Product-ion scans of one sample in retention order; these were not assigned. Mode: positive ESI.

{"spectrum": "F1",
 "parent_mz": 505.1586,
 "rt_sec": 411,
 "mz": [123.068, 167.018, 181.034, 215.021, 230.117, 261.102, 291.147, 503.143, 505.156],
 "intensity": [11, 5, 10, 18, 5, 6, 100, 22, 28]}

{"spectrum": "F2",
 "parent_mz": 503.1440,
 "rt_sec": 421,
 "mz": [123.068, 157.015, 169.034, 185.010, 213.006, 291.147, 359.136, 503.142],
 "intensity": [6, 18, 5, 26, 19, 50, 6, 100]}

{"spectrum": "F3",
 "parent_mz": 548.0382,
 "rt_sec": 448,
 "mz": [123.068, 199.026, 211.998, 227.021, 245.986, 261.009, 291.147, 292.150],
 "intensity": [6, 27, 11, 23, 10, 42, 100, 6]}

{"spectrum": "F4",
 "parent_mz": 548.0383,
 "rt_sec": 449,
 "mz": [123.068, 199.026, 211.998, 227.021, 245.986, 261.009, 291.147],
 "intensity": [7, 29, 12, 25, 11, 44, 100]}

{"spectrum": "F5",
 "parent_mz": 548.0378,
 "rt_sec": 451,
 "mz": [123.068, 134.028, 199.026, 211.997, 227.021, 245.985, 261.008, 291.147],
 "intensity": [7, 3, 28, 12, 25, 10, 43, 100]}

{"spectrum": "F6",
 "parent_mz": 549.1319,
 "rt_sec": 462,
 "mz": [134.028, 199.026, 215.021, 291.147, 363.990, 427.145, 501.074, 549.129],
 "intensity": [16, 12, 8, 42, 5, 7, 13, 100]}

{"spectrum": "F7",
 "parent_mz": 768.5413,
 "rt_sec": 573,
 "mz": [376.261, 393.287, 398.242],
 "intensity": [42, 14, 100]}

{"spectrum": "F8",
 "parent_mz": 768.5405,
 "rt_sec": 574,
 "mz": [376.260, 393.287, 398.242, 582.857],
 "intensity": [43, 16, 100, 4]}

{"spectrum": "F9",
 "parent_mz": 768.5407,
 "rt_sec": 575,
 "mz": [376.261, 393.288, 395.236, 398.243, 404.241, 582.858],
 "intensity": [47, 14, 6, 100, 3, 4]}

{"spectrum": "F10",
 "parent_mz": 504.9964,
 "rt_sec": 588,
 "mz": [181.033, 199.026, 215.021, 227.020, 244.977, 258.995],
 "intensity": [60, 17, 100, 46, 33, 28]}

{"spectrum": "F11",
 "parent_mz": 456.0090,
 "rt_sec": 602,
 "mz": [330.024, 361.999, 394.981, 410.003, 456.007],
 "intensity": [3, 13, 12, 29, 100]}

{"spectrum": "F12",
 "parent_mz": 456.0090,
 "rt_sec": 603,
 "mz": [198.991, 330.026, 334.000, 363.006, 388.987, 394.979, 410.003, 456.007],
 "intensity": [4, 3, 3, 16, 6, 9, 36, 100]}

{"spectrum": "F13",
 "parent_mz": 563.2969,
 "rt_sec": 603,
 "mz": [370.239, 487.280, 561.362, 563.294],
 "intensity": [5, 12, 21, 100]}

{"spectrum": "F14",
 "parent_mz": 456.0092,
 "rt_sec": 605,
 "mz": [198.990, 363.006, 394.979, 410.002, 456.007],
 "intensity": [4, 11, 7, 29, 100]}

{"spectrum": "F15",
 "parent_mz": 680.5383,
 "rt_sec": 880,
 "mz": [115.088, 231.144, 350.259, 353.267, 515.395],
 "intensity": [2, 12, 53, 100, 27]}

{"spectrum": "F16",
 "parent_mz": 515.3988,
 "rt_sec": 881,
 "mz": [71.086, 85.101, 112.029, 121.034, 131.002, 223.050, 231.144, 240.149, 295.195, 313.205, 331.217, 350.259, 387.243, 515.395],
 "intensity": [4, 7, 34, 2, 14, 28, 46, 7, 22, 17, 11, 100, 24, 37]}

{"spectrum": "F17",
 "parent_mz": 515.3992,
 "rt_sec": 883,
 "mz": [71.086, 85.102, 112.029, 121.033, 131.002, 149.013, 223.050, 231.144, 240.149, 295.195, 313.206, 331.217, 350.259, 387.243, 515.395],
 "intensity": [4, 7, 32, 3, 18, 4, 26, 50, 8, 22, 16, 11, 100, 22, 36]}

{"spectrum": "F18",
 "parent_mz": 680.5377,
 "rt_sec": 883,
 "mz": [231.144, 350.259, 353.267, 354.270, 387.242, 515.395],
 "intensity": [10, 55, 100, 16, 2, 23]}

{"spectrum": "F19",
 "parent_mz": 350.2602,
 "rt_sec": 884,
 "mz": [71.085, 95.086, 112.029, 131.003, 295.195, 313.207, 350.258],
 "intensity": [8, 11, 42, 76, 55, 43, 100]}

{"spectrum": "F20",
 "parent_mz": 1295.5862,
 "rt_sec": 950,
 "mz": [637.306, 659.287, 660.292, 974.947, 977.935, 1293.585, 1295.582],
 "intensity": [9, 100, 36, 4, 13, 10, 48]}

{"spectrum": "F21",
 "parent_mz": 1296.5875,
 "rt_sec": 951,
 "mz": [637.306, 659.288, 660.291, 977.937, 1293.598, 1296.585],
 "intensity": [6, 100, 35, 20, 4, 42]}

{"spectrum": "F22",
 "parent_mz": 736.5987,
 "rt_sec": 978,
 "mz": [245.160, 378.291, 381.299, 557.443],
 "intensity": [4, 37, 100, 16]}

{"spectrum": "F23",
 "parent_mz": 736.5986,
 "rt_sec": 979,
 "mz": [245.160, 378.291, 381.299, 557.443],
 "intensity": [5, 37, 100, 15]}

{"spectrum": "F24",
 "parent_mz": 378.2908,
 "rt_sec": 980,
 "mz": [85.101, 112.029, 131.003, 223.050, 323.227, 341.238, 378.290],
 "intensity": [15, 55, 100, 27, 60, 66, 81]}

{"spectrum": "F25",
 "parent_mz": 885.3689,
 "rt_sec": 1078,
 "mz": [91.055, 119.086, 313.195, 337.025, 377.056, 455.104, 571.167, 649.211, 689.242, 767.290, 807.320, 885.365],
 "intensity": [17, 100, 2, 3, 9, 5, 3, 6, 7, 4, 5, 61]}

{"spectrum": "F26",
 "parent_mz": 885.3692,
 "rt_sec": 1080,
 "mz": [91.055, 119.086, 337.024, 377.057, 495.134, 571.167, 649.212, 689.240, 767.289, 807.318, 885.364],
 "intensity": [18, 100, 3, 10, 5, 4, 5, 8, 4, 5, 62]}

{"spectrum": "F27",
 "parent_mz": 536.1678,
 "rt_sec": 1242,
 "mz": [73.047, 147.067, 149.046, 221.086, 225.044, 239.097, 265.021, 281.052, 299.063, 326.967, 341.019, 344.978, 359.031, 415.037, 503.107, 519.139, 536.164],
 "intensity": [29, 52, 44, 13, 9, 7, 5, 100, 74, 17, 7, 13, 6, 12, 29, 20, 16]}

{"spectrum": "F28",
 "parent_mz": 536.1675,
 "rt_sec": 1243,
 "mz": [73.047, 147.067, 149.046, 167.057, 207.034, 221.086, 223.066, 225.044, 239.097, 265.022, 281.052, 299.064, 326.968, 341.019, 344.978, 359.030, 415.038, 503.108, 519.139, 536.167],
 "intensity": [29, 49, 39, 6, 9, 13, 8, 7, 6, 6, 100, 65, 17, 6, 12, 5, 9, 25, 15, 14]}

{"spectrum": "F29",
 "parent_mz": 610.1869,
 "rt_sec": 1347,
 "mz": [73.047, 147.067, 149.046, 167.057, 221.086, 239.097, 267.001, 281.053, 285.011, 299.063, 326.967, 355.071, 400.985, 418.997, 577.124, 610.183],
 "intensity": [83, 38, 37, 8, 57, 32, 50, 45, 43, 32, 9, 100, 17, 8, 5, 71]}

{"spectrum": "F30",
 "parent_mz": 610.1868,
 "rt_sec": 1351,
 "mz": [73.047, 147.067, 149.046, 167.057, 207.034, 221.086, 225.044, 239.097, 267.001, 281.053, 285.012, 299.064, 326.968, 341.020, 344.979, 355.072, 371.102, 400.987, 415.038, 418.998, 577.128, 610.185],
 "intensity": [71, 39, 30, 4, 6, 62, 5, 22, 52, 48, 36, 28, 8, 3, 6, 100, 5, 19, 5, 6, 5, 67]}

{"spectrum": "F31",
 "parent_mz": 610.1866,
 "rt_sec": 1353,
 "mz": [73.047, 147.067, 149.046, 167.057, 207.034, 221.086, 225.045, 239.097, 267.001, 281.053, 285.012, 299.063, 326.968, 344.979, 355.071, 371.103, 400.986, 415.038, 418.997, 577.127, 610.184],
 "intensity": [70, 38, 29, 4, 6, 59, 5, 22, 51, 46, 35, 26, 9, 5, 100, 4, 18, 5, 6, 5, 64]}

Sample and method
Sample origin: Burkholderia cenocepacia
MS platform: impact II
Strain: C5424
Treatment: vehicle (DMSO)
Extract: C18 solid-phase extraction
Time: 48 h
Medium: SCFM2
Data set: Burkholderia trimethoprim SCFM2vsLB
Accession: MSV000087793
